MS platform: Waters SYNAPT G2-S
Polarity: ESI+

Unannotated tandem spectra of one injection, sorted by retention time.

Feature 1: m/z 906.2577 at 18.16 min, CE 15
906.257:579 431.086:344 430.093:247 430.084:182 429.088:798 357.067:188 356.069:204 355.070:999 342.018:145 341.016:663 281.050:573 266.999:149 221.084:773 207.032:243

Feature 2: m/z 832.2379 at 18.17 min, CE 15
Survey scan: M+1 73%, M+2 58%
832.242:228 832.228:99 416.039:108 415.034:116 356.069:292 355.068:999 341.017:295 282.053:98 281.051:590 281.045:208 266.998:297 221.086:410 207.033:135 147.066:137

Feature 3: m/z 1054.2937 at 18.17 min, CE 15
1054.293:414 503.108:165 429.088:290 357.067:157 356.068:327 355.070:999 342.019:181 341.017:389 282.050:216 281.051:742 267.000:178 222.086:132 221.084:331 207.031:184

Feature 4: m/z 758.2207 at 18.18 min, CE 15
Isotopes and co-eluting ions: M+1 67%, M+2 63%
758.223:270 503.107:200 429.089:191 415.037:189 355.070:111 342.018:158 341.017:459 326.965:192 283.050:172 282.050:322 281.050:999 221.084:294 207.032:209 147.066:274

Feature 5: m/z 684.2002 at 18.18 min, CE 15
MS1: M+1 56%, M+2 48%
684.200:275 431.089:222 430.086:254 429.087:476 355.070:337 343.014:152 342.018:398 341.016:999 324.985:154 281.051:201 266.999:234 221.085:410 207.033:416 147.066:178

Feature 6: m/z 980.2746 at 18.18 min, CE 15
980.267:214 503.106:304 430.090:260 429.086:685 415.036:208 356.068:265 355.069:576 342.017:167 341.017:604 282.051:250 281.051:999 267.000:203 221.084:659 207.032:294

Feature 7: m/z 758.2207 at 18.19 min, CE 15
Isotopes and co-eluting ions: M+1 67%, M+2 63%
758.218:240 504.106:99 503.107:155 429.087:141 355.067:100 342.018:123 341.017:411 326.966:150 282.051:256 281.051:999 266.999:159 221.085:146 207.032:144 147.066:187

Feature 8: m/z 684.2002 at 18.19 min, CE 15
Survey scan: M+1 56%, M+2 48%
684.201:293 431.083:144 430.088:327 429.087:528 400.984:116 357.071:116 355.067:291 343.016:164 342.017:157 341.017:999 281.052:162 266.999:173 221.084:419 207.032:247

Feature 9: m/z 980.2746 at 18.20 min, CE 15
980.270:725 503.108:236 430.091:200 429.089:621 416.034:212 355.070:478 342.020:283 341.018:725 283.049:213 282.049:216 281.049:999 221.083:602 207.032:448 147.066:267

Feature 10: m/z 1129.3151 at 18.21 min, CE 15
1129.311:970 980.271:175 430.087:309 429.088:853 356.068:421 355.069:999 341.016:453 282.051:323 281.055:259 281.049:353 267.994:233 221.085:667 207.032:195 147.065:180

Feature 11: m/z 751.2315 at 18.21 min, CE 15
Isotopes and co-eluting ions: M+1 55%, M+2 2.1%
751.236:617 619.259:339 595.112:391 466.403:382 453.547:426 441.370:521 429.974:999 411.851:582 317.382:295 305.739:321 247.314:313 113.981:452 99.080:400 72.922:287

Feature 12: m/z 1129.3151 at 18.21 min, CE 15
1129.314:813 430.088:620 429.089:766 356.069:427 355.075:700 355.066:999 342.024:239 342.015:222 341.018:442 282.050:205 281.052:884 267.002:300 221.085:786 207.033:500

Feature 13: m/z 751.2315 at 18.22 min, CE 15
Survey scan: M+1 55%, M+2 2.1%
694.164:642 649.354:856 647.814:523 644.619:547 612.277:428 456.368:999 453.346:642 327.869:951 315.293:500 307.316:833 227.198:690 149.136:904 145.137:547 135.080:666

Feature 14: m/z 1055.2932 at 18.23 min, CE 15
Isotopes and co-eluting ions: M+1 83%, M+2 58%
1055.293:837 430.087:244 429.088:510 415.038:182 357.065:274 356.071:343 356.064:257 355.069:937 341.016:619 282.053:218 281.050:999 221.084:613 207.031:219 147.064:163

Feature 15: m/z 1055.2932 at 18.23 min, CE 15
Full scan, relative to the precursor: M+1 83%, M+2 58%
1055.297:659 430.091:171 429.085:347 415.038:181 356.066:371 355.069:999 341.018:405 283.049:182 281.051:892 221.088:320 221.082:247 207.032:220 147.066:183 73.047:169

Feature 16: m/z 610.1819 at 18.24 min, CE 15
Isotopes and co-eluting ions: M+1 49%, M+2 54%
610.176:122 415.038:155 400.985:264 357.067:146 356.068:410 355.069:999 326.964:113 282.053:110 281.052:331 267.999:150 266.999:745 222.085:105 221.084:350 147.065:171

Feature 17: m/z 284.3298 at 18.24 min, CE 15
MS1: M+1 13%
284.332:999 247.008:70 242.925:75 217.050:70 216.748:67 207.015:107 199.035:90 198.971:75 186.148:119 180.081:61 158.070:156 139.121:67 105.070:78 82.091:246

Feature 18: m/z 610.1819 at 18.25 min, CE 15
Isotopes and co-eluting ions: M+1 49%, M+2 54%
610.176:111 400.985:158 358.062:126 357.070:266 356.069:558 355.068:999 326.967:100 283.050:168 281.050:680 266.999:903 222.085:223 221.087:304 221.082:181 73.047:187

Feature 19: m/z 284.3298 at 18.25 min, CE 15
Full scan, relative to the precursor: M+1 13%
284.332:999 268.995:20 242.188:29 240.272:22 236.089:60 204.085:16 198.917:24 195.150:17 192.978:32 166.089:31 146.072:20 103.021:17

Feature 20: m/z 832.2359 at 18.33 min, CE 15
832.236:224 429.089:137 415.034:80 400.982:85 357.066:139 356.069:322 355.069:999 341.018:214 281.050:676 266.998:221 222.082:87 221.083:375 207.031:148 147.065:139

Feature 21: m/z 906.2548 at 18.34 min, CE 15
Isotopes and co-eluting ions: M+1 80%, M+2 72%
906.255:529 430.088:314 429.091:581 429.083:421 357.067:264 356.067:264 355.067:866 342.020:208 341.019:999 282.050:210 281.051:754 266.997:226 221.084:732 207.032:340

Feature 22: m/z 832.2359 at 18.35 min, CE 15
832.236:292 429.085:113 415.034:126 357.067:257 356.071:255 355.068:999 341.018:206 283.048:90 282.049:168 281.050:713 266.998:242 221.084:431 207.033:180 147.066:105

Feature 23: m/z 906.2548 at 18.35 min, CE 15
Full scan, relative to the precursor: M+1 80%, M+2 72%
906.257:476 430.088:316 429.088:999 357.066:146 356.072:343 355.068:728 342.018:283 341.017:770 281.051:617 266.996:329 222.085:158 221.084:496 207.031:224 147.066:195

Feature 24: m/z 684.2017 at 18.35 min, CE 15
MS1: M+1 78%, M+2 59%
684.201:263 431.084:172 430.090:202 429.086:617 355.068:432 343.016:182 342.018:406 341.016:999 281.051:219 266.998:251 221.084:430 207.032:310 147.066:247 73.047:209

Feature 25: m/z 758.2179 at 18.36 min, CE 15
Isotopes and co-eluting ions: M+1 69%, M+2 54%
758.220:404 503.106:112 429.090:173 415.036:135 355.068:105 342.016:184 341.017:551 326.966:159 283.048:221 282.052:382 281.051:999 221.081:218 207.031:204 147.065:256

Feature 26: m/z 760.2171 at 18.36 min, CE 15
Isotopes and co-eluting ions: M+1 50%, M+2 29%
760.218:584 355.070:164 343.024:191 343.014:237 342.016:286 341.018:264 326.966:156 283.047:510 282.050:576 281.051:999 221.083:406 208.035:160 148.067:171 147.065:245

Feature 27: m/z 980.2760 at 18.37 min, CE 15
980.278:324 503.107:105 430.091:134 429.089:312 355.068:379 342.018:145 341.018:360 282.051:107 281.050:999 266.998:128 222.085:116 221.084:621 207.030:135 147.066:236

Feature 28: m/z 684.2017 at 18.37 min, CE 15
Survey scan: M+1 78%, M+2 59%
684.203:146 431.083:118 430.089:289 429.090:577 355.068:236 343.016:257 342.018:272 341.017:999 281.051:283 266.999:160 222.083:110 221.085:500 207.032:382 147.067:165

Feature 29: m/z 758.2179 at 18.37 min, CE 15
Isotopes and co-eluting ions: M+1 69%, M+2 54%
758.220:226 503.106:182 429.091:110 415.035:208 355.070:159 342.017:200 341.016:497 283.046:137 282.052:335 281.051:999 266.999:203 221.084:304 207.032:206 147.065:306

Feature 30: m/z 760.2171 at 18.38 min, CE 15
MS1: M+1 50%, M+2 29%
760.217:540 505.103:145 415.038:193 356.066:162 355.067:147 343.016:144 342.016:273 341.017:391 283.049:343 282.050:420 281.051:999 266.999:216 221.082:300 147.067:337

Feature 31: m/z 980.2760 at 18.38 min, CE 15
980.273:458 503.104:228 430.087:346 429.089:431 415.038:283 356.071:211 355.069:618 342.024:169 341.019:550 282.050:258 281.051:999 221.085:517 207.031:220 147.066:173

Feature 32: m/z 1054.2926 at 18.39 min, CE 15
1054.298:347 503.105:152 430.089:112 429.087:224 429.079:98 357.068:241 356.070:314 355.070:999 341.017:451 282.050:118 281.050:651 266.998:122 221.084:431 207.032:190

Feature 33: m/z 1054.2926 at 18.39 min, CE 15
1054.293:331 503.107:134 429.084:231 415.036:126 356.068:296 355.068:999 342.017:86 341.016:317 283.049:119 281.052:454 266.996:90 221.084:505 207.030:91 147.067:120

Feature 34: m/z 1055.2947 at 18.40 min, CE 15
1055.293:539 503.106:144 431.087:131 429.088:192 357.067:142 356.068:245 355.069:999 341.017:349 282.051:182 281.051:572 222.086:155 221.084:440 207.033:138 147.066:252

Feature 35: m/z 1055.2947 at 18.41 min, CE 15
1055.289:623 429.086:184 415.033:207 357.067:190 356.068:539 355.067:999 342.019:195 341.015:498 281.051:804 222.083:276 221.083:509 207.034:170 147.067:194 73.046:180

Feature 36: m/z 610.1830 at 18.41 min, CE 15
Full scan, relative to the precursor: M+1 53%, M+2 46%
400.979:118 357.067:291 356.070:398 355.070:999 326.964:120 282.051:127 281.051:538 268.995:127 267.999:186 266.998:607 221.083:458 207.029:98 147.065:267 73.048:130

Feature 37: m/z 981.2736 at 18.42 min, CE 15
981.275:516 504.107:219 429.086:383 415.036:248 356.070:259 355.068:641 342.019:230 341.015:483 283.045:230 282.050:313 281.050:999 222.086:224 221.084:857 147.065:312

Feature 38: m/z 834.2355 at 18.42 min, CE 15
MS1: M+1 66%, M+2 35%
834.242:598 834.225:154 357.068:434 356.070:614 355.067:999 342.019:194 283.045:235 282.052:262 281.050:561 267.999:151 267.001:229 222.083:181 221.084:533 207.033:164

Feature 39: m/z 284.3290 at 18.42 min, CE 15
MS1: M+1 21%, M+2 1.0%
284.330:999 269.309:23 252.102:30 250.967:37 244.066:26 229.995:16 206.197:25 180.099:35 166.178:18 136.992:26 132.077:24 111.027:19 80.050:14

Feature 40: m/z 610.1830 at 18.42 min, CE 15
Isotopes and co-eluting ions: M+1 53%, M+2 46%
610.179:161 400.984:264 357.064:277 356.069:415 355.069:970 326.964:78 282.049:118 281.051:407 268.993:98 266.999:999 222.086:112 221.084:478 147.067:117 73.047:117

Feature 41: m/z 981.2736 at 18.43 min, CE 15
981.280:413 503.107:232 430.088:226 429.087:294 415.035:187 357.068:120 355.068:534 343.013:125 342.022:128 341.018:510 282.053:288 281.050:999 221.085:415 207.032:310

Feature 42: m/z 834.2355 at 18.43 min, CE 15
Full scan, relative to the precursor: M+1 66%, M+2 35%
834.242:355 357.066:274 356.071:702 355.068:999 342.013:206 341.019:229 326.965:192 283.047:337 282.052:303 281.051:796 266.998:245 221.084:477 207.034:239 147.066:237

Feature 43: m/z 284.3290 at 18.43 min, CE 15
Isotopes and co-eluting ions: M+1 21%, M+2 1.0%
284.329:999 250.981:34 250.182:55 245.136:32 210.085:42 210.048:71 208.097:39 201.042:40 199.131:46 192.975:30 186.974:46 166.082:39 156.174:34 111.116:37

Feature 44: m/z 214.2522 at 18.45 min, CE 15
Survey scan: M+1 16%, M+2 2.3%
214.255:999 203.080:713 201.048:642 200.122:761 196.075:523 171.099:405 154.162:734 105.045:666

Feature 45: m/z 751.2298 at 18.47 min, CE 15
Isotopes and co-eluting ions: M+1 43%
751.233:999 742.900:566 693.000:290 608.394:409 605.449:593 600.358:277 598.056:936 591.210:422 588.859:277 570.686:488 323.287:830 227.197:369 211.112:290 89.061:790

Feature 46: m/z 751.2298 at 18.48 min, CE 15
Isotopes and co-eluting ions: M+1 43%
751.234:888 717.373:354 694.878:214 592.020:257 585.820:193 578.543:171 515.212:300 453.103:193 448.913:354 247.095:343 241.885:204 227.206:246 227.200:999 83.087:321

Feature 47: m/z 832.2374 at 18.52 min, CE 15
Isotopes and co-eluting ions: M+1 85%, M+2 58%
832.240:238 415.035:107 357.070:92 356.068:300 355.069:999 341.018:268 326.965:107 282.050:166 281.051:640 268.001:91 266.998:263 221.085:272 207.031:114 73.047:103

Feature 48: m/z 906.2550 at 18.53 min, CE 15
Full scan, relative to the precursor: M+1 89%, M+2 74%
906.258:420 430.088:341 429.086:749 400.983:118 356.068:226 355.069:999 342.017:315 341.016:921 282.048:119 281.050:420 267.997:130 267.000:158 221.085:599 207.031:317

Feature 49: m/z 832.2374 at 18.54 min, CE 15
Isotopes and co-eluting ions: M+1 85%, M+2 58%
832.235:287 415.037:82 357.067:122 356.069:348 355.069:999 341.016:245 326.965:77 282.056:80 282.049:92 281.050:513 266.997:199 221.084:350 207.033:148 147.066:119

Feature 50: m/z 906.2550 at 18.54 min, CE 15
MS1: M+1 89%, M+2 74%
906.257:559 431.086:176 430.089:253 429.087:999 356.074:195 355.069:958 342.018:282 341.016:791 282.052:314 281.050:577 266.996:158 221.084:756 207.031:364 147.064:216

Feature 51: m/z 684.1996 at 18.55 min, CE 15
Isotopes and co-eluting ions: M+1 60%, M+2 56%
684.201:276 430.089:185 429.087:700 356.069:144 355.070:480 343.014:201 342.022:155 341.017:999 324.985:200 281.049:322 266.997:425 221.085:563 207.031:299 147.065:188

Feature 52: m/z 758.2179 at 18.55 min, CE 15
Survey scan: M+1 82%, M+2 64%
758.219:214 503.106:171 429.088:205 415.035:141 355.068:161 343.014:122 342.018:183 341.017:390 326.967:177 283.046:131 282.052:221 281.051:999 221.083:205 147.065:212

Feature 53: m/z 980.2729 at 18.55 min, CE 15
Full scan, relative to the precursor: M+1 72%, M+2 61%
980.273:422 503.104:265 430.086:209 429.088:507 356.072:141 355.069:637 342.018:164 341.018:440 283.049:127 282.053:194 281.050:999 266.998:160 221.082:429 207.033:189

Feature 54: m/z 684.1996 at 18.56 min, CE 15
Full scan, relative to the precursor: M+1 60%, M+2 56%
684.199:160 430.088:224 429.087:486 355.069:470 343.016:334 342.017:270 341.016:999 324.982:134 281.050:277 266.998:366 221.084:342 207.033:316 147.065:169 73.047:136

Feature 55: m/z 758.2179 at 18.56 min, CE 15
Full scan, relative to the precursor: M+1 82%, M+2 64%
758.218:377 430.087:123 429.086:126 415.033:119 355.068:224 342.016:165 341.018:366 326.965:161 283.052:141 282.050:291 281.049:999 221.084:231 207.033:230 147.066:220

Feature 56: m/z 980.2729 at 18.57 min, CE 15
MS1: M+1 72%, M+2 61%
980.282:309 980.263:285 503.107:207 430.087:184 429.088:470 355.070:375 342.017:204 341.017:553 283.051:121 282.053:212 281.050:999 266.996:185 221.084:220 207.032:217

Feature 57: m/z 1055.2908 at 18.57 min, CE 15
1055.295:327 907.257:108 430.088:183 429.086:270 415.034:128 356.068:414 355.069:999 341.015:313 282.055:128 282.049:160 281.050:874 221.084:432 207.030:149 147.066:146

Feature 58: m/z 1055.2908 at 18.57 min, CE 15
1055.293:657 503.103:260 429.090:169 357.069:233 356.069:507 355.070:708 355.063:569 342.017:231 341.017:466 282.051:215 281.051:999 221.084:403 207.031:358 147.067:299

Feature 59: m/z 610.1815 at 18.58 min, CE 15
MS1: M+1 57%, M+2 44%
610.183:139 400.987:121 357.065:144 356.070:395 355.070:999 282.053:114 281.052:264 267.998:151 266.996:449 223.080:86 221.083:385 147.066:149 82.074:108 73.048:187

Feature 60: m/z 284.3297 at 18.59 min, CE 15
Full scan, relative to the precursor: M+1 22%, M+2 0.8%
284.331:999 268.300:40 250.187:29 246.115:29 212.094:38 185.022:41 184.173:54 184.036:56 179.960:43 179.106:37 172.078:30 167.011:64 159.055:29 140.069:35

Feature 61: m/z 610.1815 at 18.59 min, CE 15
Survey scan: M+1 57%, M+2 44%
610.185:159 401.980:82 400.985:132 357.065:194 356.070:285 355.068:999 326.964:206 282.052:131 281.051:373 268.001:128 266.999:459 221.084:421 147.065:156 73.046:111

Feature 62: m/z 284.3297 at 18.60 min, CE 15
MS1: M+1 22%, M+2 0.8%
284.329:999 268.298:49 252.965:45 248.990:45 247.056:67 237.196:42 226.164:78 178.974:42 146.077:35 139.121:44 133.086:40 125.940:48 96.069:29 91.052:31

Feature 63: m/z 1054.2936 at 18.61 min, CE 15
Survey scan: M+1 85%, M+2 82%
1054.294:383 504.108:143 503.107:136 429.086:284 356.071:231 355.067:999 341.018:479 282.051:100 281.050:636 266.996:112 221.084:382 207.031:205 147.066:146 73.047:101

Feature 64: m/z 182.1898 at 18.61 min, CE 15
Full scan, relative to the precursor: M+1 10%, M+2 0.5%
182.187:656 170.134:999 145.074:593 136.087:812 128.049:656 116.012:648 84.977:812 83.086:812

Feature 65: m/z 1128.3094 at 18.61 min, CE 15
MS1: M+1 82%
1128.320:385 1128.298:211 431.086:158 430.088:222 429.086:600 415.036:158 355.068:999 341.018:667 281.048:531 267.000:154 222.085:187 221.083:653 207.034:167 147.065:158

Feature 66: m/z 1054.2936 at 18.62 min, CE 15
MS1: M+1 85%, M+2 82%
1054.296:264 1054.278:154 505.102:167 503.105:240 429.088:390 415.034:173 356.072:288 355.068:999 342.018:241 341.016:808 282.051:207 281.051:569 221.085:728 207.033:229

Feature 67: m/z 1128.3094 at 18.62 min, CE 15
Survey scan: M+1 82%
1128.303:422 505.100:132 430.088:238 429.087:575 415.033:118 357.064:119 356.073:152 355.069:999 341.016:396 281.051:527 222.085:138 221.082:761 207.031:190 147.067:168

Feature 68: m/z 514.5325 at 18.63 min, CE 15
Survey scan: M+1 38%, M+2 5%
514.533:999 424.477:27 424.188:22 423.472:163 422.470:405 362.943:18 254.095:24 241.268:44 241.262:20 240.269:250 91.054:27

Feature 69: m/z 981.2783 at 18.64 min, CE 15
981.277:634 505.101:126 503.106:206 430.090:141 429.088:470 415.035:152 355.067:529 342.019:231 341.017:582 282.052:266 281.051:999 221.085:681 207.031:257 147.064:135

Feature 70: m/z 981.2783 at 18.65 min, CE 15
981.274:590 503.108:348 430.088:250 429.087:506 356.071:280 355.069:656 343.016:193 342.018:193 341.016:793 281.049:999 266.995:223 221.082:559 207.031:426 147.067:188

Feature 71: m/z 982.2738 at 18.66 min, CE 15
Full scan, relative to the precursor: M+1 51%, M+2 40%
982.276:810 505.104:240 431.084:353 429.083:463 356.070:292 355.070:602 341.017:523 283.049:316 282.049:342 281.049:999 222.087:211 221.085:611 207.031:414 147.068:205

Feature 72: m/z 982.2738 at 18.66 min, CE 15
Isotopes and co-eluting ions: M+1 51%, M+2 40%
982.272:999 431.079:293 430.088:406 429.082:259 357.067:324 356.070:514 355.072:382 342.018:572 341.016:674 283.047:229 282.052:335 281.049:777 221.085:782 207.031:313

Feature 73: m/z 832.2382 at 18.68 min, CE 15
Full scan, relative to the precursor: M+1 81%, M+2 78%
832.234:354 429.091:95 400.982:86 357.065:142 356.070:315 355.069:999 341.017:289 282.052:159 281.050:649 268.993:82 266.997:253 221.083:266 207.031:113 147.067:124

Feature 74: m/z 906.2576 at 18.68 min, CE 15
906.254:671 430.092:294 429.086:985 356.067:260 355.068:999 342.018:193 341.019:496 341.012:230 282.053:189 281.049:483 266.999:277 221.084:633 207.032:311 147.065:215

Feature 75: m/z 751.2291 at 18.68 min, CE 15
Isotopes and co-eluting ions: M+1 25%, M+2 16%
751.224:999 720.044:607 716.718:310 710.092:310 652.239:338 623.313:230 620.192:230 537.482:446 529.432:297 498.312:270 480.430:486 282.190:391 215.177:635 211.126:580

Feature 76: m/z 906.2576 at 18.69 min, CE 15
906.253:546 431.087:302 430.089:483 429.086:938 357.065:320 356.068:519 355.074:526 355.066:752 342.018:337 341.017:999 281.049:521 221.087:444 221.082:601 207.033:402

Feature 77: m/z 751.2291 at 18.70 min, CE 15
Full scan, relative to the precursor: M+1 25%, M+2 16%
751.227:387 736.709:999 672.864:774 607.338:367 606.600:448 556.683:734 528.518:387 514.378:367 506.294:571 497.576:489 328.100:306 114.894:306

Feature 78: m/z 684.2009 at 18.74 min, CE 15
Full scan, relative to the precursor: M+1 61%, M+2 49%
684.204:330 431.086:174 430.090:254 429.088:670 355.068:408 343.016:198 342.017:348 341.016:999 324.987:177 281.051:313 266.998:273 221.084:589 207.032:293 147.066:231

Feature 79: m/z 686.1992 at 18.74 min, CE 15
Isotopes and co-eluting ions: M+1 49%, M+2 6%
686.194:696 433.081:422 430.087:516 429.093:344 357.070:496 355.068:407 343.016:999 342.019:977 341.016:957 283.047:404 267.000:411 221.084:818 207.032:514 147.065:347

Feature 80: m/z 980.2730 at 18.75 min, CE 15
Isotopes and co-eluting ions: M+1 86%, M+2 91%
980.272:417 503.105:277 430.088:228 429.091:337 429.082:260 356.072:255 355.071:499 355.063:210 341.016:679 282.050:228 281.050:999 266.998:349 221.084:712 207.032:335

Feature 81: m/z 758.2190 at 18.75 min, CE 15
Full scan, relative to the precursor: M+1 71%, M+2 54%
758.219:379 504.106:108 429.085:235 415.034:217 355.071:263 342.020:133 341.018:570 326.965:167 283.048:119 282.052:303 281.050:999 221.084:340 207.033:182 147.066:282

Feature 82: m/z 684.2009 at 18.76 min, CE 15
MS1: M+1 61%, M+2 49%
684.204:310 430.089:287 429.088:464 356.069:178 355.069:365 343.013:271 342.016:346 341.017:999 281.050:222 266.999:278 221.083:454 207.032:303 147.064:133 73.047:160

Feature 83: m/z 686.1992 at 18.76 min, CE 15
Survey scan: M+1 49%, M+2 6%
686.198:483 431.085:693 430.081:361 357.068:395 355.069:355 343.014:999 342.019:564 341.017:833 221.084:535 209.028:335 208.033:359 207.034:448 147.065:345 73.047:426

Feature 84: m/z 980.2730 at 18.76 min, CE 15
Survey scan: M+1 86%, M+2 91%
980.278:400 504.103:195 503.111:305 431.085:177 429.088:587 356.073:240 355.069:560 342.015:159 341.018:713 282.053:321 281.051:999 221.084:487 207.032:318 147.067:162

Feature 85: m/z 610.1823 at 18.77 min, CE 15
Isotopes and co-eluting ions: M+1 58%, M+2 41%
610.182:170 401.982:107 400.983:228 357.069:195 356.072:469 355.069:999 326.965:108 282.055:152 281.052:372 268.997:180 268.000:108 266.998:727 221.084:457 147.067:199

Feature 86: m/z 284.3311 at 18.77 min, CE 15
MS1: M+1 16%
284.330:999 267.254:31 267.001:46 252.945:30 245.828:27 239.030:38 231.135:32 226.217:105 202.965:37 180.896:27 172.803:36 119.050:29 103.023:42 82.054:27

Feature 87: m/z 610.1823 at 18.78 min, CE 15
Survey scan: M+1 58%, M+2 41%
610.186:180 401.984:199 400.984:249 357.068:296 356.069:533 355.069:999 282.053:115 281.050:350 267.999:168 266.998:457 222.084:79 221.084:566 147.065:235 73.047:166

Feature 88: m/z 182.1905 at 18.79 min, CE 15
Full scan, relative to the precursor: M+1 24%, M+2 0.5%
105.977:666 100.114:644 93.056:999 84.943:422 75.025:755

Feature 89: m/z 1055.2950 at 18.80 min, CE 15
1055.298:563 504.106:132 430.085:160 429.090:407 357.066:232 356.068:358 355.068:999 341.018:420 326.964:165 282.051:301 281.051:818 281.046:261 221.086:523 147.066:175

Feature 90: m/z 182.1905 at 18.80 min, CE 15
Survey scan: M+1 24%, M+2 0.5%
182.190:484 154.089:999 123.046:757 116.046:484 100.112:479

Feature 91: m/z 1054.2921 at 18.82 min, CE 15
1054.292:301 415.038:143 357.070:149 356.072:375 355.069:999 341.016:359 282.053:175 281.051:784 266.998:267 222.086:154 221.084:894 207.032:225 147.065:135 67.884:128
